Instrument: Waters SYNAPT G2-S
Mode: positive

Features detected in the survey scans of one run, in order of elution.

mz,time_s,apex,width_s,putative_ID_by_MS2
268.1041,99,2.9e4,13,Adenosine; C10H13N5O4 [M+H]+
120.0815,115,2.3e5,15,
188.0710,115,1.1e5,17,
118.0658,115,2.1e4,12,
144.0813,115,1.7e4,17,
166.0864,115,1.6e4,15,
146.0606,119,4.7e4,17,
217.1051,119,3.6e4,12,
173.0797,122,6.0e3,28,
225.1101,136,7.8e3,25,
133.0865,139,7.9e3,32,
177.1126,139,5.1e3,33,
771.2897,139,3.4e3,12,
223.0943,144,6.9e3,16,
215.1257,151,8.4e3,12,
241.1048,184,2.7e4,28,
201.1123,184,7.9e3,20,
241.1048,208,6.4e4,20,
239.0891,212,5.6e3,12,
273.1672,212,4.2e3,20,
185.1152,252,5.6e3,16,
179.0643,260,4.3e4,16,
313.1621,264,1.3e4,32,
215.1280,264,9.2e3,12,
211.0944,268,5.9e4,12,
139.0073,268,9.6e3,12,
140.0690,268,3.7e3,16,
413.2659,268,3.4e3,28,
255.1203,277,2.8e4,36,
195.9123,277,6.3e3,226,
190.9334,285,6.1e3,287,
313.1619,288,1.4e4,12,
113.9642,288,8.1e3,315,
268.9104,292,5.0e3,214,
137.9879,297,6.6e3,286,
755.3666,320,1.4e4,12,
755.1163,320,9.9e3,12,
756.1176,320,3.4e3,16,
233.0783,341,4.0e3,15,
714.8690,348,6.4e3,34,
139.9885,348,4.5e3,251,
770.8941,361,3.2e4,17,
825.8886,361,2.9e4,33,
771.2936,361,4.2e3,22,
840.0059,365,6.8e3,25,
842.5346,365,6.8e3,12,
841.4336,377,2.0e4,21,
841.6524,377,1.9e4,25,
765.3440,377,1.6e4,12,
805.5193,377,1.5e4,16,
847.6547,377,1.1e4,51,
821.0574,377,8.1e3,17,
849.7326,377,6.0e3,17,
846.0365,377,4.6e3,42,
799.3076,382,5.1e3,34,
849.4217,382,4.4e3,25,
846.1519,391,3.9e4,35,
846.3338,391,1.5e4,21,
846.4227,391,6.8e3,42,
822.9799,400,4.4e4,21,
799.5546,400,4.1e4,13,
847.8858,400,3.5e4,30,
799.4984,400,3.5e4,25,
848.1384,400,3.4e4,16,
848.6106,400,3.1e4,21,
847.8329,400,3.0e4,13,
847.9194,400,2.7e4,16,
847.8625,400,2.5e4,13,
848.0532,400,2.5e4,25,
848.3752,400,2.5e4,21,
848.4931,400,2.4e4,17,
847.7380,400,2.1e4,21,
824.2778,400,1.9e4,26,
799.4647,400,1.9e4,30,
848.2526,400,1.5e4,21,
849.7115,400,1.3e4,30,
799.7639,400,1.3e4,17,
849.0168,400,1.3e4,21,
848.3443,400,1.2e4,17,
848.4154,400,1.2e4,21,
822.5437,400,1.2e4,17,
847.6897,400,1.2e4,26,
849.1533,400,1.1e4,39,
822.6304,400,1.0e4,21,
823.3381,400,1.0e4,35,
848.3100,400,9.6e3,26,
841.7883,400,9.3e3,26,
824.1665,400,9.3e3,25,
849.8717,400,8.7e3,42,
845.8128,400,8.6e3,46,
849.5585,400,8.6e3,17,
823.5108,400,8.1e3,26,
845.3875,400,8.1e3,21,
848.9920,400,8.0e3,30,
847.0888,400,7.9e3,21,
847.7068,400,7.7e3,30,
824.5822,400,7.3e3,21,
846.6856,400,7.3e3,30,
842.9296,400,7.2e3,30,
847.4367,400,7.1e3,30,
824.4760,400,6.9e3,30,
827.9093,400,6.3e3,33,
832.0401,400,6.0e3,42,
826.1648,400,5.9e3,30,
848.0027,404,1.8e4,43,
848.0986,404,1.2e4,21,
847.9633,404,1.0e4,39,
847.4580,404,5.9e3,30,
779.8756,404,5.4e3,33,
828.0162,404,4.5e3,26,
844.9611,404,4.5e3,39,
843.8834,407,1.3e4,25,
847.4948,407,6.9e3,42,
811.7919,407,5.9e3,51,
827.1111,407,5.6e3,26,
800.3080,407,4.6e3,30,
845.1262,407,4.5e3,30,
812.3254,407,4.3e3,26,
813.0046,407,4.3e3,38,
845.2167,407,4.2e3,21,
826.0348,407,4.1e3,21,
831.2229,407,4.1e3,38,
843.0897,407,3.9e3,42,
843.7633,412,4.6e3,26,
848.6196,421,4.3e3,26,
261.1096,429,3.0e4,12,
396.2395,442,4.0e3,22,
288.2896,445,1.3e5,12,
513.3118,450,1.3e4,13,
557.3383,450,1.0e4,13,
535.8264,450,7.1e3,29,
271.1884,454,6.3e3,17,
608.3723,459,1.1e4,16,
630.3859,459,9.3e3,12,
616.1760,466,3.4e3,34,
469.2865,471,1.2e4,14,
115.9645,471,4.6e3,127,
630.3865,475,1.2e4,17,
608.8741,475,1.1e4,29,
403.2478,475,8.7e3,24,
652.3983,475,8.2e3,17,
583.8816,475,4.9e3,24,
605.8943,475,4.5e3,24,
827.5237,475,3.7e3,24,
520.3196,479,3.5e4,14,
542.3335,479,2.7e4,14,
586.3593,479,1.8e4,22,
564.8472,479,1.3e4,24,
476.6172,479,1.0e4,38,
725.4481,479,9.0e3,26,
505.9686,479,6.9e3,24,
550.3229,479,6.2e3,30,
539.8552,479,6.0e3,21,
561.8686,479,4.0e3,24,
637.3929,483,4.3e4,30,
476.2944,483,3.8e4,26,
454.2814,483,3.6e4,12,
498.3074,483,3.4e4,26,
659.4067,483,2.7e4,21,
681.4186,483,1.8e4,17,
703.4319,483,1.1e4,26,
634.9139,483,1.0e4,38,
447.2675,483,9.7e3,26,
461.9426,483,8.3e3,26,
555.0004,483,7.9e3,26,
656.9274,483,7.3e3,26,
569.6771,483,6.1e3,17,
678.9406,483,4.4e3,26,
670.9342,483,3.5e3,22,
571.3543,488,8.0e4,12,
593.3664,488,6.7e4,16,
615.3802,488,3.9e4,21,
732.4536,488,2.2e4,21,
495.9656,488,1.9e4,16,
510.6386,488,1.8e4,38,
525.3155,488,1.6e4,21,
754.4648,488,1.5e4,21,
590.8893,488,1.5e4,25,
612.9013,488,1.1e4,25,
539.9891,488,1.1e4,38,
139.9884,488,1.0e4,148,
729.9745,488,6.6e3,25,
776.9812,488,6.5e3,17,
618.0389,488,6.2e3,38,
632.7138,488,5.0e3,33,
527.3283,492,8.7e4,17,
549.3390,492,8.4e4,26,
666.4140,492,6.9e4,12,
688.4270,492,4.5e4,17,
710.4402,492,2.7e4,17,
466.6148,492,2.3e4,21,
663.9363,492,2.1e4,16,
481.2902,492,2.0e4,16,
451.9394,492,1.9e4,21,
559.3381,492,1.7e4,12,
574.0117,492,1.4e4,34,
535.3166,492,1.4e4,17,
685.9495,492,1.3e4,26,
588.6892,492,1.2e4,21,
655.4226,492,1.1e4,25,
